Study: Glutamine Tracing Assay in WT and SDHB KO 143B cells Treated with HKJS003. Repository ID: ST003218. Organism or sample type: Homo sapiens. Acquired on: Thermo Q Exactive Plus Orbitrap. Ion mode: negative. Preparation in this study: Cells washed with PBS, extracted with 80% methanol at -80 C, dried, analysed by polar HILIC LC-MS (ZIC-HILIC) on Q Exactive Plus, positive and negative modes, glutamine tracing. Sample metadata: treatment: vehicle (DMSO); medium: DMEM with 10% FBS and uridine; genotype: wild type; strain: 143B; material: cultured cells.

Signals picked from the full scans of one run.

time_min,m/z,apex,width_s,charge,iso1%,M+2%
9.62,259.023,2.2e6,19,-,-,-
9.62,512.823,5.9e5,15,-,-,-
9.64,194.946,8.4e6,17,-,-,-
9.64,157.122,4.8e6,39,-,-,-
9.64,134.048,1.6e6,22,-,-,-
9.64,292.924,1.4e6,18,-,-,-
9.64,414.846,8.7e5,14,1,5,2
9.64,314.906,7.1e5,22,-,-,-
9.64,216.928,5.9e5,71,-,-,-
9.64,92.033,5.6e5,13,-,-,-
9.64,139.031,4.4e5,13,-,-,-
9.67,133.013,4.3e7,13,1,13,26
9.67,137.027,4.0e7,13,-,-,-
9.67,96.968,3.9e7,10,-,-,-
9.67,136.023,1.1e7,13,-,-,-
9.67,176.935,6.0e6,17,-,-,-
9.67,115.003,4.9e6,13,1,13,26
9.67,119.016,4.3e6,10,-,-,-
9.67,94.979,2.1e6,6,-,-,-
9.67,118.013,1.3e6,13,-,-,-
9.69,78.958,1.8e7,9,-,-,-
9.69,106.040,1.3e7,11,-,-,-
9.69,221.060,4.4e6,12,1,8,5
9.69,109.040,3.2e6,42,1,6,-
9.69,131.035,2.1e6,10,1,7,-
9.69,122.035,1.4e6,20,-,-,-
9.69,90.008,8.0e5,11,-,-,-
9.69,93.008,7.0e5,11,-,-,-
9.69,319.037,4.5e5,13,-,-,-
9.71,168.990,5.2e6,13,1,3,-
9.71,143.107,1.4e6,180,-,-,-
9.71,266.968,5.4e5,13,-,-,-
9.76,179.055,2.1e6,14,1,7,-
9.79,268.916,9.7e5,12,-,-,-
9.79,334.880,6.4e5,23,1,7,5
9.81,96.968,2.6e7,12,-,-,-
9.81,80.964,5.5e5,27,-,-,-
9.83,136.051,8.6e5,10,-,-,-
9.83,197.894,8.4e5,30,1,12,-
9.86,196.894,7.7e6,32,-,-,-
9.86,178.884,1.6e6,33,-,-,-
9.86,254.913,7.3e5,39,-,-,-
9.93,157.123,4.6e6,6,-,-,-
9.93,130.086,1.4e6,153,-,-,-
9.95,505.989,4.7e6,13,1,19,-
9.95,527.958,8.1e5,12,1,32,20
9.98,565.049,1.6e7,12,1,19,5
10.00,78.958,5.3e6,28,-,-,-
10.00,402.995,8.4e5,14,1,10,4
10.07,157.123,4.5e6,7,-,-,-
10.07,274.873,5.9e5,60,-,-,-
10.17,136.051,9.6e5,16,-,-,-
10.20,157.123,4.4e6,7,-,-,-
10.22,259.023,5.9e6,12,1,7,-
10.22,358.948,9.3e5,10,1,15,2
10.22,357.000,6.8e5,12,1,9,-
10.27,303.084,8.4e5,10,1,13,-
10.34,184.985,4.7e5,26,-,-,-
10.41,157.122,4.5e6,10,-,-,-
10.51,157.123,4.6e6,10,-,-,-
10.53,272.884,5.4e5,32,-,-,-
10.53,195.905,5.2e5,43,-,-,-
10.63,194.905,3.2e6,43,-,-,-
10.63,136.051,1.0e6,14,-,-,-
10.68,80.964,5.4e5,65,-,-,-
10.75,136.051,6.8e5,6,-,-,-
10.80,617.160,6.9e5,11,1,39,11
10.80,616.163,6.8e5,11,-,-,-
10.82,611.146,5.6e5,10,-,-,-
10.83,247.057,5.5e5,12,1,10,-
10.87,157.122,4.6e6,16,-,-,-
10.90,96.959,9.5e6,12,-,-,-
10.90,196.885,7.4e5,10,-,-,-
10.90,98.955,4.5e5,12,-,-,-
10.92,194.927,1.5e6,9,-,-,-
10.94,136.051,9.3e5,10,-,-,-
10.97,482.962,2.3e6,14,-,-,-
11.02,173.008,1.5e6,13,1,18,27
11.02,133.032,1.0e6,12,-,-,-
11.04,191.019,1.1e7,23,1,17,27
11.04,195.033,9.2e6,23,-,-,-
11.04,194.029,3.2e6,33,-,-,-
11.04,111.008,1.3e6,10,-,-,-
11.04,177.022,1.2e6,13,-,-,-
11.04,129.018,9.8e5,13,1,15,27
11.04,115.021,8.3e5,17,-,-,-
11.04,178.025,6.6e5,13,-,-,-
11.04,85.028,5.7e5,16,-,-,-
11.04,176.018,5.7e5,13,-,-,-
11.06,196.036,2.8e6,35,1,5,-
11.06,114.018,7.0e5,20,-,-,-
11.09,136.050,7.9e5,6,-,-,-
11.14,106.040,1.2e7,6,-,-,-
11.16,122.035,1.3e6,23,-,-,-
11.16,90.008,6.6e5,32,-,-,-
11.16,108.019,6.4e5,32,-,-,-
11.16,119.024,4.7e5,17,-,-,-
11.17,338.989,3.3e6,20,1,8,3
11.28,93.008,5.3e5,32,-,-,-
11.31,136.051,1.2e6,9,-,-,-
11.59,136.051,8.6e5,13,-,-,-
11.72,136.051,7.1e5,7,-,-,-
11.76,106.040,8.9e6,9,-,-,-
11.76,157.123,4.7e6,46,-,-,-
11.86,579.028,1.1e6,12,1,19,5
11.93,157.122,4.6e6,7,-,-,-
12.03,272.884,7.6e5,198,-,-,-
12.13,136.051,1.0e6,10,1,6,-
12.37,136.051,9.4e5,4,-,-,-
12.39,106.040,1.0e7,12,-,-,-
12.41,145.097,1.6e6,20,1,6,-
12.49,115.039,1.8e6,178,-,-,-
12.51,320.063,3.6e6,10,1,12,2
12.51,302.052,1.6e6,9,1,12,2
12.70,153.066,6.6e5,24,-,-,-
12.80,106.040,1.1e7,30,-,-,-
12.80,122.035,1.4e6,59,-,-,-
12.80,136.051,1.1e6,10,-,-,-
12.94,173.104,2.4e6,20,-,-,-
12.94,131.082,4.4e5,20,-,-,-
12.99,136.051,8.8e5,7,-,-,-
13.11,122.035,1.2e6,25,-,-,-
13.11,136.051,8.5e5,7,-,-,-
13.28,136.051,8.3e5,9,-,-,-
13.30,106.040,8.6e6,7,-,-,-
13.50,106.040,1.0e7,4,-,-,-
13.50,136.051,1.1e6,6,-,-,-
13.57,115.039,2.1e6,65,-,-,-
13.64,136.051,8.5e5,9,-,-,-
13.71,136.051,7.4e5,4,-,-,-
13.81,136.051,6.2e5,6,-,-,-
13.86,106.040,7.5e6,6,-,-,-
13.95,106.040,8.0e6,6,-,-,-
13.95,136.051,8.2e5,6,-,-,-
14.15,136.051,1.1e6,9,-,-,-
14.29,115.039,2.2e6,71,-,-,-
14.34,106.040,1.2e7,9,-,-,-
14.36,109.040,3.7e6,62,-,-,-
14.36,136.051,1.5e6,7,1,6,-
14.44,106.040,7.1e6,4,-,-,-
14.72,136.051,1.0e6,7,-,-,-
14.89,122.035,1.5e6,6,-,-,-
15.13,136.051,1.1e6,7,-,-,-
15.28,136.051,9.5e5,6,-,-,-
15.33,122.035,1.6e6,16,-,-,-
15.52,106.040,1.2e7,27,-,-,-
15.52,122.035,2.0e6,19,-,-,-
15.64,136.051,1.2e6,6,-,-,-
15.81,115.039,2.4e6,75,-,-,-
15.83,109.040,3.7e6,65,-,-,-
15.86,106.040,1.4e7,13,-,-,-
15.95,109.040,3.6e6,10,-,-,-
15.95,136.051,1.4e6,13,-,-,-
16.05,106.040,1.4e7,20,-,-,-
16.05,136.051,1.6e6,6,-,-,-
16.07,122.035,2.2e6,26,-,-,-
16.22,136.051,1.2e6,7,-,-,-
16.31,122.035,1.9e6,6,-,-,-
